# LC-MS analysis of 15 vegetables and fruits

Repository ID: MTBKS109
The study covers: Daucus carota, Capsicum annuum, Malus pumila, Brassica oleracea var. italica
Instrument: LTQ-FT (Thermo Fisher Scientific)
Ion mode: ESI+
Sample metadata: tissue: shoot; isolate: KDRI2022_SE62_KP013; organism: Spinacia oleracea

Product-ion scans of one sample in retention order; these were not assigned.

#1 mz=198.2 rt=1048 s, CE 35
66.8 21%
68.9 50%
70.9 12%
71.9 12%
78.8 25%
80.9 46%
81.9 6%
82.9 100%
84.9 14%
92.8 46%
94.9 38%
96.3 10%
97.0 83%
99.9 29%
107.0 61%
108.9 16%
110.3 12%
111.0 36%
114.0 18%
121.0 57%
123.0 9%
124.0 11%
125.0 16%
126.1 6%
128.0 34%
135.0 10%
139.2 8%
142.0 11%
152.0 31%
154.0 11%
156.0 7%
156.9 10%
163.0 15%
170.0 12%
179.9 53%
181.0 46%

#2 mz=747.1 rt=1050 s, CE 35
404.0 90%
440.1 67%
514.9 59%
628.6 61%
648.8 19%
656.4 21%
667.3 100%
717.0 25%
730.2 81%

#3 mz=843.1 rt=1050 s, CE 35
554.8 35%
651.0 66%
740.7 91%
782.3 58%
824.5 100%

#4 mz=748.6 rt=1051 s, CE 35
431.6 32%
464.7 67%
557.1 67%
571.6 21%
600.1 80%
628.6 100%
650.9 34%
687.9 83%
702.1 82%
713.6 48%
730.5 49%

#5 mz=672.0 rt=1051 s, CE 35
424.0 53%
464.0 36%
475.8 69%
495.7 20%
522.3 26%
543.0 17%
557.4 41%
565.8 41%
573.4 100%
606.1 18%
636.4 18%
642.1 35%

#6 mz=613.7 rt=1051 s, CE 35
185.4 3%
279.1 6%
295.3 6%
317.0 5%
355.1 100%
356.2 8%
371.9 5%
391.3 8%
410.1 7%
466.2 16%
468.5 3%
479.5 3%
484.1 91%
485.3 4%
505.7 4%
516.1 7%
533.2 3%
550.9 11%
561.1 23%
567.2 3%
569.4 6%
595.3 16%
596.0 4%

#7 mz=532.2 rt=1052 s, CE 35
191.0 4%
211.0 12%
229.0 8%
250.1 6%
255.0 17%
269.1 6%
282.4 38%
289.0 8%
299.9 11%
304.1 11%
307.1 80%
314.8 10%
323.1 23%
325.0 10%
339.9 6%
346.7 7%
359.2 8%
364.8 100%
382.5 15%
383.3 21%
385.2 8%
402.9 10%
434.1 6%
472.9 5%
485.6 5%
487.3 5%
496.5 19%
497.1 8%
501.9 42%
514.3 69%
515.3 7%
523.4 19%
532.4 4%

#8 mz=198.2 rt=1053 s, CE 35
66.9 15%
68.9 38%
70.9 8%
71.9 16%
78.9 19%
80.9 41%
82.0 6%
82.9 80%
83.9 9%
84.9 8%
85.9 21%
92.9 42%
94.9 35%
96.9 100%
99.9 28%
104.9 5%
107.0 41%
109.0 18%
110.0 6%
111.0 24%
114.0 15%
120.9 42%
123.0 8%
124.0 9%
125.0 21%
128.0 22%
135.0 22%
137.9 7%
139.0 11%
142.1 5%
151.9 14%
154.0 8%
156.1 14%
163.1 11%
180.0 51%
181.0 37%

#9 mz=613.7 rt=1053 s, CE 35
228.9 3%
231.2 5%
257.7 3%
287.1 6%
354.9 29%
363.9 9%
410.2 11%
421.3 9%
422.2 7%
466.9 5%
484.2 100%
485.2 9%
491.7 8%
496.5 7%
502.3 13%
514.0 4%
514.8 7%
539.0 6%
562.7 9%
570.0 4%
577.5 7%
595.2 32%
595.8 12%

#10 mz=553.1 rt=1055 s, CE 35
210.9 5%
212.8 9%
221.1 5%
306.9 10%
313.1 8%
318.7 6%
363.2 17%
365.3 7%
376.9 8%
390.3 3%
402.3 10%
403.0 5%
405.1 5%
420.7 7%
422.9 3%
423.7 26%
437.1 6%
454.6 23%
455.4 16%
485.2 4%
493.1 100%
494.2 2%
507.0 10%
508.9 6%
519.3 5%
533.0 14%
535.2 9%

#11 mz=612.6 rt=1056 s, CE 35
235.4 21%
355.2 99%
405.6 30%
439.2 51%
449.0 27%
483.0 67%
484.4 43%
496.5 14%
508.8 24%
512.0 10%
514.0 23%
515.2 13%
522.0 13%
537.3 10%
567.2 15%
593.7 32%
595.2 100%

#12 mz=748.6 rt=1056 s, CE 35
482.9 28%
515.4 14%
556.1 100%
572.9 27%
590.3 13%
649.7 17%
685.0 41%
698.9 19%
719.0 38%

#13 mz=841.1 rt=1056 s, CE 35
481.0 80%
649.1 26%
664.4 100%
711.8 97%
721.9 71%
778.3 45%

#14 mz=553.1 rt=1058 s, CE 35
189.2 5%
234.8 9%
280.4 32%
295.3 9%
308.9 32%
318.4 8%
322.1 19%
327.5 9%
363.1 32%
387.3 14%
400.9 13%
402.4 8%
404.1 5%
419.2 19%
422.9 27%
424.1 41%
435.9 27%
449.0 5%
455.2 18%
493.3 100%
503.1 6%
508.3 11%
509.0 20%
533.1 17%
535.1 25%
536.4 22%
544.4 44%

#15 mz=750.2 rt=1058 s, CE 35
288.4 27%
551.1 11%
572.6 32%
574.1 21%
616.0 31%
621.1 59%
627.3 69%
651.1 12%
651.9 28%
657.3 39%
731.2 100%
732.1 14%

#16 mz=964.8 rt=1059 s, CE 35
945.6 100%
946.7 37%
947.4 54%

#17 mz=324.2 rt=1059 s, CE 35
96.9 4%
145.0 2%
185.1 1%
212.4 2%
213.0 4%
227.1 4%
240.7 1%
262.9 1%
268.1 25%
269.2 100%
270.3 2%
278.8 2%
307.3 6%
308.2 1%
317.0 1%

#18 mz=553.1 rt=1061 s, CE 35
210.8 5%
326.9 13%
349.0 9%
363.2 33%
387.2 38%
403.2 6%
423.9 100%
429.9 7%
454.9 30%
465.8 4%
475.0 14%
493.1 65%
506.5 5%
507.3 13%
508.2 5%
509.3 6%
516.9 33%
535.0 26%
536.3 34%

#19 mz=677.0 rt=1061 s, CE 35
381.0 96%
440.4 86%
505.2 30%
656.8 40%
659.1 100%
659.8 20%

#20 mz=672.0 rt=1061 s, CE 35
305.0 39%
447.1 5%
448.8 12%
481.6 64%
491.0 11%
542.5 100%
556.8 17%
573.8 37%
625.9 8%
654.4 11%

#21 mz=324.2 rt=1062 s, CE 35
96.8 3%
145.0 4%
212.0 2%
213.0 4%
227.0 3%
268.1 40%
269.1 100%
278.9 1%
307.1 5%
316.1 2%

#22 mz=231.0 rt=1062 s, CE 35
75.8 3%
86.0 2%
105.0 2%
120.1 3%
126.9 7%
128.0 4%
132.9 3%
134.8 5%
140.8 4%
143.0 5%
147.0 9%
153.1 2%
153.9 2%
158.8 100%
161.2 2%
167.2 2%
170.0 4%
170.8 5%
175.1 6%
176.9 2%
185.0 45%
186.9 2%
189.3 20%
190.0 54%
198.7 11%
200.9 5%
202.9 62%
207.9 5%
212.3 21%
213.0 85%
214.0 14%
214.9 5%
215.9 3%
221.4 3%
224.5 23%
230.6 6%

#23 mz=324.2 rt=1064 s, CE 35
96.9 4%
145.0 5%
212.4 3%
213.0 6%
227.1 2%
268.1 29%
269.2 100%
278.9 3%
307.1 7%

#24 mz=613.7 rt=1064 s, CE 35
257.2 3%
269.2 9%
271.9 2%
344.7 3%
355.0 25%
356.3 4%
367.2 6%
409.8 4%
420.8 7%
437.2 3%
479.8 4%
484.1 100%
484.8 3%
516.1 2%
523.9 8%
548.8 16%
595.7 8%
597.5 2%

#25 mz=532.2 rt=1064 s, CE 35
175.1 33%
192.9 8%
208.1 10%
211.0 9%
231.0 8%
245.2 13%
269.6 16%
274.2 27%
282.2 6%
287.2 21%
300.3 9%
304.6 11%
305.2 25%
306.8 100%
321.2 11%
346.0 11%
346.7 8%
347.9 8%
351.9 14%
364.9 61%
367.6 8%
370.0 9%
382.5 7%
385.0 8%
402.7 22%
403.3 6%
417.3 8%
432.0 10%
434.1 21%
488.5 7%
496.3 15%
502.2 9%
503.6 12%
514.1 29%
515.4 14%
532.5 8%

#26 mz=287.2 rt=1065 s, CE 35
115.0 4%
125.0 5%
133.1 6%
136.9 3%
142.1 4%
149.0 6%
157.1 5%
162.7 10%
172.1 3%
174.1 5%
175.1 5%
186.1 27%
189.2 4%
199.1 5%
201.0 6%
214.9 7%
216.4 5%
223.1 7%
225.0 16%
225.9 8%
227.3 6%
229.1 3%
230.3 7%
237.0 6%
241.1 10%
245.0 11%
246.0 8%
251.2 22%
259.3 7%
266.6 10%
269.1 100%
270.1 9%
271.0 13%
272.2 4%
274.7 9%
278.5 5%

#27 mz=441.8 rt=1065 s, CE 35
148.0 10%
187.1 10%
207.0 11%
211.3 16%
231.0 5%
239.2 8%
239.9 11%
255.1 25%
256.1 15%
257.3 8%
269.2 5%
275.7 11%
279.2 32%
280.3 7%
283.0 8%
307.4 6%
313.0 100%
315.1 17%
320.9 14%
323.3 8%
337.7 8%
343.1 11%
344.3 6%
361.0 68%
362.3 15%
365.9 15%
367.4 24%
377.0 19%
381.3 28%
394.2 9%
398.1 28%
406.1 13%
422.2 7%
423.3 68%
424.0 27%
425.1 25%

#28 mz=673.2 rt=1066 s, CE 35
351.5 15%
406.8 28%
470.2 8%
508.9 20%
510.8 10%
540.8 12%
544.3 9%
574.7 100%
575.3 20%
576.1 16%
583.1 16%
583.9 9%
598.0 14%
600.7 23%
629.2 10%
652.8 11%
655.3 41%

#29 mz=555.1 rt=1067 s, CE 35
233.8 10%
337.7 5%
364.3 14%
365.2 27%
379.1 8%
388.1 7%
425.9 40%
450.2 24%
452.4 6%
453.2 14%
457.2 2%
459.4 6%
464.7 2%
495.3 2%
511.3 10%
523.2 11%
524.0 11%
536.9 100%

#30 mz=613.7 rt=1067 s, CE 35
355.2 92%
356.3 9%
364.9 5%
454.4 3%
455.3 13%
466.1 27%
476.2 11%
484.2 100%
484.8 39%
493.0 10%
508.6 8%
511.9 8%
514.9 11%
516.2 8%
539.5 6%
595.3 43%
596.1 24%

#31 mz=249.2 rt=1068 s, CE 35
86.0 2%
92.7 2%
96.8 5%
114.9 34%
116.9 17%
119.8 2%
122.9 2%
136.2 3%
136.9 2%
150.9 7%
152.8 2%
171.2 2%
172.4 4%
173.0 100%
175.0 8%
176.8 6%
185.9 2%
189.0 3%
192.1 3%
193.0 2%
199.1 2%
202.9 9%
204.3 5%
205.0 7%
205.9 3%
207.0 3%
207.9 3%
210.5 2%
221.0 5%
222.3 3%
228.8 2%
231.1 46%
232.1 10%
233.9 2%
240.0 3%
249.4 3%

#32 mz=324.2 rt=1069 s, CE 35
212.1 4%
268.1 100%

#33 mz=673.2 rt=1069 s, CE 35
249.2 88%
348.9 18%
457.3 29%
526.6 21%
537.3 19%
541.2 27%
544.0 43%
574.9 16%
575.8 74%
583.0 18%
616.5 25%
628.9 100%
636.8 14%

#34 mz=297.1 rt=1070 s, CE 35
184.8 1%
261.3 1%
279.1 4%
281.0 100%

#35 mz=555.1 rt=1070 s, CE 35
191.2 8%
205.1 3%
251.3 3%
305.7 2%
323.1 6%
357.5 4%
361.0 3%
365.1 4%
379.3 2%
403.0 22%
404.2 5%
407.9 4%
420.8 7%
426.1 29%
439.0 14%
456.8 17%
458.8 4%
467.3 9%
470.9 8%
476.1 6%
492.8 3%
508.9 8%
518.7 7%
522.5 3%
523.1 5%
537.2 100%

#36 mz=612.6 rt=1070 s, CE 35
355.1 100%
358.1 6%
425.3 19%
442.7 19%
459.8 11%
480.4 7%
482.0 13%
483.0 50%
484.0 46%
514.5 27%
515.1 6%
520.9 5%
549.9 5%
566.1 6%
569.7 8%
594.5 5%
595.4 21%

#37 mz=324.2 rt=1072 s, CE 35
212.1 3%
268.1 100%

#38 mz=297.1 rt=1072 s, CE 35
279.0 8%
281.1 100%

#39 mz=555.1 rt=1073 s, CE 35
177.0 3%
212.9 7%
272.2 2%
346.1 3%
362.2 14%
363.1 2%
365.0 33%
381.2 5%
393.2 3%
394.9 2%
403.2 5%
413.7 4%
419.2 4%
425.9 44%
440.3 2%
456.8 11%
471.4 2%
492.7 10%
495.1 8%
509.3 6%
510.3 5%
510.9 2%
512.1 4%
522.9 6%
535.5 5%
537.0 100%
537.8 2%

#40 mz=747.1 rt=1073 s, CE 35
525.4 44%
539.8 45%
554.9 61%
573.8 38%
586.5 34%
617.6 40%
634.5 24%
641.3 17%
673.1 16%
679.8 51%
728.6 100%
